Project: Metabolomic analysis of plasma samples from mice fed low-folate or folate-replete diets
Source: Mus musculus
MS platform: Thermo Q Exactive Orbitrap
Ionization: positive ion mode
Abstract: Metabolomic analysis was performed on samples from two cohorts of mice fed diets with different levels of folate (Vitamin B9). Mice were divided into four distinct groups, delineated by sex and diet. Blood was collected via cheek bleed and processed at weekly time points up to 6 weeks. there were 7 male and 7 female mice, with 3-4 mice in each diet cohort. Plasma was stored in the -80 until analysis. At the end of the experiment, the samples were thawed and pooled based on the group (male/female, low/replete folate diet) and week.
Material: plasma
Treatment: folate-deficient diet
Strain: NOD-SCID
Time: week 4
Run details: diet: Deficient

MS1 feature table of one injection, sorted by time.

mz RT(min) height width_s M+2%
202.043 7.24 8.8e4 10 -
212.014 7.26 3.4e5 31 -
227.139 7.26 2.5e5 16 -
232.014 7.26 1.0e5 10 -
192.888 7.26 8.5e4 51 -
166.975 7.26 8.1e4 72 -
837.615 7.26 7.6e4 13 -
207.063 7.26 7.6e4 7 -
183.102 7.26 7.0e4 14 -
290.073 7.26 6.7e4 7 -
834.416 7.28 3.8e5 25 -
790.619 7.28 8.0e4 16 -
139.087 7.28 6.0e4 11 -
121.028 7.28 5.5e4 8 -
186.124 7.30 3.3e5 146 -
876.662 7.30 2.7e5 24 -
877.218 7.30 1.8e5 11 -
212.127 7.30 1.3e5 71 -
212.073 7.30 1.3e5 36 -
860.546 7.30 1.3e5 14 -
758.832 7.30 1.2e5 18 -
213.160 7.30 9.5e4 31 -
980.908 7.30 6.9e4 7 -
169.122 7.30 6.9e4 7 -
271.167 7.30 6.4e4 11 -
835.017 7.32 2.6e5 8 -
878.777 7.32 2.2e5 19 -
212.121 7.32 7.7e4 7 -
87.044 7.32 7.2e4 10 -
146.081 7.32 6.1e4 7 -
876.773 7.34 3.3e5 19 -
212.011 7.34 2.4e5 7 -
187.108 7.34 1.6e5 16 -
109.076 7.34 1.5e5 94 -
878.664 7.34 1.1e5 13 -
138.066 7.34 7.8e4 53 -
208.108 7.34 7.4e4 13 -
107.070 7.34 6.8e4 11 -
834.817 7.36 3.7e5 16 -
927.684 7.36 3.3e5 18 -
986.119 7.36 1.6e5 12 -
382.877 7.36 1.3e5 93 -
142.134 7.36 9.9e4 29 -
304.175 7.36 5.9e4 13 -
171.077 7.36 5.8e4 13 -
152.057 7.38 3.3e5 12 -
284.099 7.38 2.3e5 12 -
306.081 7.38 1.9e5 13 -
834.316 7.38 1.8e5 12 -
144.928 7.38 1.2e5 55 -
212.897 7.38 9.6e4 111 -
394.189 7.38 9.1e4 34 -
100.039 7.38 8.7e4 19 -
515.988 7.38 7.9e4 39 -
192.888 7.38 6.4e4 5 -
212.175 7.40 2.7e5 12 -
876.440 7.40 1.2e5 11 -
166.086 7.40 8.1e4 5 -
167.034 7.40 7.8e4 18 -
175.071 7.40 7.4e4 8 -
113.090 7.40 7.0e4 14 -
322.055 7.40 6.9e4 10 -
878.888 7.42 2.2e5 16 -
877.107 7.42 1.8e5 7 -
125.107 7.42 1.8e5 157 -
155.010 7.42 1.1e5 10 -
97.040 7.42 8.0e4 16 -
98.984 7.42 7.1e4 25 -
165.102 7.42 6.0e4 7 -
116.038 7.46 2.6e5 13 -
876.996 7.46 2.2e5 23 -
963.802 7.46 1.5e5 10 -
116.077 7.46 1.5e5 12 -
498.281 7.46 1.4e5 13 -
737.253 7.46 1.1e5 8 -
107.607 7.46 6.1e4 7 -
731.239 7.48 3.1e5 11 -
876.884 7.48 2.8e5 17 -
219.019 7.48 2.5e5 13 -
194.048 7.48 1.2e5 11 -
225.033 7.48 1.1e5 10 -
97.991 7.48 8.4e4 38 -
160.035 7.50 2.7e5 11 -
157.097 7.50 2.0e5 16 -
121.088 7.50 1.9e5 8 -
962.024 7.50 1.6e5 24 -
966.477 7.50 1.4e5 19 -
958.579 7.50 1.0e5 11 -
221.017 7.50 1.0e5 12 -
371.122 7.50 1.0e5 11 -
231.134 7.50 9.2e4 20 -
217.118 7.50 7.9e4 14 -
163.111 7.50 6.3e4 6 -
160.097 7.52 2.3e5 16 -
986.371 7.52 1.3e5 25 -
156.102 7.52 9.4e4 12 -
322.910 7.52 8.5e4 14 -
138.053 7.52 8.3e4 8 -
966.585 7.54 2.3e5 8 -
328.162 7.54 1.3e5 13 -
107.631 7.54 7.4e4 11 -
107.607 7.54 7.2e4 5 -
333.172 7.56 2.8e5 16 -
116.105 7.56 2.2e5 12 -
966.691 7.56 2.1e5 11 -
969.473 7.56 1.6e5 12 -
963.468 7.56 1.1e5 6 -
84.284 7.56 9.5e4 6 -
217.155 7.58 2.1e5 12 -
141.066 7.58 1.4e5 23 -
960.468 7.58 1.2e5 10 -
224.113 7.58 1.2e5 12 -
211.106 7.60 1.1e5 10 -
84.081 7.60 6.9e4 12 -
971.473 7.62 2.1e5 12 -
962.245 7.62 2.0e5 8 -
960.576 7.62 1.1e5 10 -
107.620 7.62 9.6e4 16 -
107.607 7.62 8.5e4 8 -
164.067 7.62 6.4e4 8 -
871.726 7.64 4.8e5 13 -
175.058 7.64 2.5e5 11 -
126.091 7.64 1.1e5 24 -
107.632 7.64 9.9e4 16 -
366.210 7.64 7.1e4 7 -
971.364 7.66 2.1e5 42 -
122.081 7.66 9.9e4 5 -
107.595 7.66 6.3e4 17 -
872.326 7.68 1.7e5 25 -
437.133 7.68 1.2e5 12 -
963.800 7.68 1.2e5 6 -
439.211 7.68 1.0e5 18 -
971.030 7.70 4.7e5 19 -
966.692 7.70 2.4e5 12 -
204.063 7.70 2.3e5 12 -
91.054 7.70 2.1e5 13 -
137.060 7.70 1.9e5 14 -
797.249 7.70 1.8e5 12 -
967.136 7.70 1.7e5 6 -
876.223 7.70 1.4e5 11 -
729.135 7.70 1.2e5 14 -
965.583 7.70 9.7e4 12 -
129.092 7.70 9.5e4 11 -
210.899 7.70 9.3e4 8 -
107.645 7.70 8.8e4 19 -
875.729 7.72 3.8e5 30 -
871.925 7.72 3.6e5 32 -
121.065 7.72 2.3e5 12 -
144.096 7.72 1.8e5 13 -
173.082 7.72 1.8e5 18 -
219.134 7.72 1.3e5 11 -
107.620 7.72 1.3e5 8 -
767.350 7.72 1.1e5 13 -
963.359 7.72 1.1e5 8 -
223.108 7.72 8.8e4 11 -
191.105 7.74 4.9e5 14 -
871.626 7.74 4.0e5 29 -
118.065 7.74 3.6e5 13 -
796.028 7.74 1.5e5 11 -
159.157 7.76 3.5e5 26 -
212.178 7.76 2.9e5 48 -
969.919 7.76 2.3e5 13 -
972.033 7.76 1.7e5 19 -
260.059 7.76 1.2e5 11 -
212.061 7.76 1.0e5 7 -
966.804 7.78 2.1e5 33 -
973.248 7.78 1.9e5 18 -
877.223 7.78 1.7e5 10 -
183.078 7.78 1.1e5 13 -
871.825 7.80 4.3e5 22 -
871.425 7.80 2.0e5 20 -
960.913 7.80 1.1e5 12 -
124.039 7.80 9.5e4 17 -
189.149 7.80 8.8e4 7 -
158.081 7.80 8.3e4 13 -
793.934 7.82 3.3e5 14 -
871.525 7.82 2.5e5 8 -
872.127 7.84 3.9e5 21 -
133.061 7.84 1.2e5 6 -
190.050 7.84 1.0e5 5 -
971.140 7.86 4.2e5 24 -
875.828 7.86 3.0e5 19 -
794.572 7.86 2.5e5 28 -
973.360 7.86 2.2e5 14 -
967.027 7.86 1.5e5 6 -
304.899 7.86 1.4e5 67 -
728.027 7.86 1.2e5 13 -
115.050 7.86 1.1e5 7 -
970.031 7.88 4.5e5 32 -
972.479 7.88 4.1e5 29 -
794.663 7.88 2.1e5 14 -
969.251 7.90 3.6e5 23 -
972.369 7.90 3.1e5 23 -
972.256 7.90 2.8e5 45 -
212.011 7.90 2.6e5 33 -
212.175 7.90 2.5e5 26 -
161.092 7.90 2.5e5 14 -
795.756 7.90 2.2e5 20 -
144.066 7.90 2.0e5 20 -
261.121 7.90 1.6e5 52 -
400.887 7.90 1.2e5 30 -
208.155 7.90 1.1e5 11 -
447.347 7.90 9.7e4 10 -
208.191 7.90 9.2e4 14 -
166.975 7.90 9.2e4 8 -
966.917 7.92 2.8e5 31 -
973.140 7.92 2.8e5 14 -
969.363 7.92 2.4e5 26 -
968.026 7.94 2.1e5 7 -
876.128 7.94 1.2e5 12 -
814.627 7.94 1.1e5 12 -
794.118 7.96 4.6e5 22 -
163.110 7.96 3.3e5 12 -
266.111 7.96 1.2e5 8 -
175.090 7.96 1.2e5 43 -
794.481 7.98 3.1e5 14 -
876.029 7.98 1.9e5 25 -
969.477 7.98 1.4e5 8 -
162.166 8.00 3.2e5 12 -
252.049 8.00 2.4e5 95 -
775.223 8.00 1.7e5 27 -
212.033 8.00 1.6e5 55 -
743.490 8.00 1.5e5 7 -
322.910 8.00 1.1e5 19 -
147.984 8.00 9.2e4 17 -
972.808 8.02 4.8e5 12 -
290.160 8.02 1.4e5 8 -
873.030 8.02 1.4e5 10 -
144.102 8.02 1.4e5 7 -
877.725 8.02 1.3e5 6 -
873.129 8.04 4.8e5 17 -
315.082 8.04 2.3e5 12 -
675.035 8.04 1.2e5 12 -
871.424 8.04 1.1e5 10 -
676.127 8.06 4.5e5 8 -
743.891 8.06 3.4e5 22 -
775.391 8.06 2.2e5 14 -
396.916 8.06 2.1e5 61 -
782.883 8.06 2.0e5 14 -
975.358 8.06 1.8e5 19 -
190.108 8.06 8.9e4 10 -
782.779 8.08 2.6e5 8 -
244.129 8.08 2.5e5 23 -
706.943 8.08 2.0e5 10 -
715.821 8.08 1.8e5 19 -
676.219 8.10 3.8e5 17 -
251.054 8.10 2.2e5 96 -
646.863 8.10 2.2e5 14 -
775.474 8.10 1.9e5 25 -
144.928 8.10 1.4e5 36 -
674.944 8.12 2.5e5 12 -
708.423 8.14 3.1e5 10 -
646.644 8.14 2.7e5 17 -
874.229 8.14 1.6e5 15 -
952.461 8.14 1.4e5 7 -
142.134 8.14 1.4e5 66 -
775.722 8.14 1.2e5 6 -
237.196 8.14 7.8e4 11 -
708.325 8.16 3.6e5 21 -
197.090 8.16 1.4e5 10 -
715.744 8.16 1.4e5 8 -
74.096 8.16 1.2e5 25 -
112.076 8.16 1.1e5 8 -
240.142 8.16 8.7e4 11 -
676.174 8.18 4.6e5 17 -
782.992 8.18 1.5e5 13 -
875.928 8.18 1.0e5 8 -
706.847 8.20 2.7e5 17 -
148.097 8.20 2.6e5 17 -
619.953 8.20 2.3e5 13 -
874.634 8.20 2.1e5 8 -
742.389 8.20 1.7e5 16 -
744.636 8.20 1.4e5 7 -
676.037 8.22 3.8e5 41 -
826.157 8.22 3.4e5 13 -
674.716 8.22 3.1e5 18 -
676.311 8.22 2.4e5 18 -
826.212 8.22 1.8e5 7 -
952.238 8.22 1.8e5 7 -
172.067 8.22 1.3e5 6 -
446.168 8.22 1.3e5 49 -
675.081 8.22 9.7e4 7 -
743.691 8.24 4.2e5 14 -
708.277 8.24 4.2e5 8 -
188.035 8.24 3.2e5 11 -
149.027 8.24 2.8e5 11 -
173.092 8.24 2.7e5 14 -
775.306 8.24 1.9e5 27 -
743.792 8.26 3.5e5 13 -
676.264 8.26 3.3e5 31 -
706.703 8.26 2.1e5 10 -
708.181 8.28 4.0e5 32 -
743.590 8.28 2.9e5 38 -
781.093 8.28 1.3e5 12 -
742.140 8.30 3.1e5 12 -
826.045 8.30 2.7e5 11 -
646.863 8.30 2.6e5 8 -
826.434 8.30 1.4e5 11 -
213.000 8.32 2.6e5 9 -
707.424 8.32 2.5e5 12 -
872.126 8.32 1.7e5 13 -
674.898 8.34 2.9e5 20 -
824.653 8.34 2.3e5 17 -
782.516 8.34 1.5e5 9 -
708.229 8.36 4.5e5 15 -
803.172 8.36 3.0e5 20 -
706.989 8.36 2.9e5 25 -
674.672 8.36 2.8e5 20 -
674.853 8.36 2.6e5 30 -
646.821 8.36 2.0e5 19 -
832.583 8.36 1.3e5 5 -
674.808 8.38 3.2e5 15 -
708.134 8.38 3.1e5 37 -
646.776 8.38 3.0e5 7 -
743.541 8.38 3.0e5 15 -
972.700 8.38 1.9e5 26 -
707.702 8.38 1.8e5 12 -
646.950 8.38 1.7e5 9 -
520.275 8.38 1.6e5 18 -
742.289 8.38 1.6e5 11 -
868.626 8.38 9.8e4 12 -
706.893 8.40 3.1e5 7 -
910.330 8.40 2.7e5 24 -
758.774 8.40 2.5e5 19 -
334.140 8.40 2.2e5 13 -
826.102 8.40 2.1e5 12 -
559.264 8.40 1.9e5 12 -
874.870 8.40 1.6e5 14 -
742.239 8.42 3.1e5 8 -
803.526 8.42 2.7e5 21 -
674.944 8.42 2.5e5 24 -
775.307 8.42 1.7e5 9 -
970.031 8.42 1.5e5 12 -
70.065 8.42 1.4e5 12 -
782.726 8.43 2.2e5 22 -
781.813 8.43 1.7e5 7 -
205.068 8.45 4.8e5 9 -
782.832 8.45 2.9e5 33 -
988.923 8.45 2.6e5 21 -
853.619 8.45 2.6e5 25 -
107.083 8.45 1.4e5 8 -
233.063 8.45 1.1e5 9 -
744.726 8.47 3.1e5 8 -
259.092 8.47 1.8e5 9 -
972.145 8.47 1.7e5 11 -
889.930 8.47 1.7e5 13 -
803.408 8.49 3.9e5 24 -
910.262 8.49 3.4e5 12 -
676.310 8.49 3.2e5 11 -
743.492 8.49 2.8e5 17 -
853.746 8.49 2.3e5 22 -
181.033 8.49 1.4e5 9 -
188.103 8.49 1.4e5 7 -
262.129 8.49 1.3e5 7 -
872.123 8.49 1.2e5 7 -
219.174 8.49 9.9e4 8 -
853.494 8.51 4.7e5 12 -
706.798 8.51 3.7e5 13 -
803.467 8.51 3.6e5 19 -
743.840 8.51 2.8e5 13 -
782.938 8.51 2.4e5 17 -
651.145 8.51 1.9e5 12 -
90.055 8.51 1.7e5 13 -
231.124 8.51 1.4e5 45 -
126.074 8.51 1.1e5 20 -
988.813 8.53 2.8e5 5 -
212.012 8.53 2.6e5 8 -
781.197 8.53 1.9e5 20 -
744.633 8.53 1.9e5 9 -
781.304 8.53 1.8e5 28 -
148.097 8.55 2.9e5 11 -
743.439 8.55 2.4e5 11 -
758.887 8.55 2.0e5 14 -
975.209 8.55 1.6e5 11 -
349.994 8.55 1.0e5 7 -
212.176 8.57 3.4e5 18 -
826.211 8.57 2.6e5 12 -
706.941 8.57 2.4e5 6 -
134.081 8.57 2.4e5 17 -
781.251 8.57 2.1e5 8 -
783.042 8.57 1.9e5 14 -
874.751 8.57 1.7e5 7 -
715.743 8.57 1.7e5 9 -
240.142 8.57 1.3e5 6 -
154.044 8.57 1.1e5 8 -
231.143 8.57 1.0e5 14 -
803.290 8.59 4.0e5 20 -
782.780 8.59 3.8e5 13 -
874.931 8.59 3.2e5 8 -
80.948 8.59 2.2e5 13 -
675.947 8.59 1.3e5 13 -
132.066 8.59 1.1e5 7 -
826.046 8.61 2.1e5 13 -
163.060 8.61 2.1e5 12 -
743.942 8.61 2.0e5 13 -
391.960 8.61 1.8e5 59 -
910.195 8.61 1.7e5 7 -
270.148 8.61 1.0e5 6 -
710.692 8.63 2.1e5 12 -
180.087 8.63 1.8e5 26 -
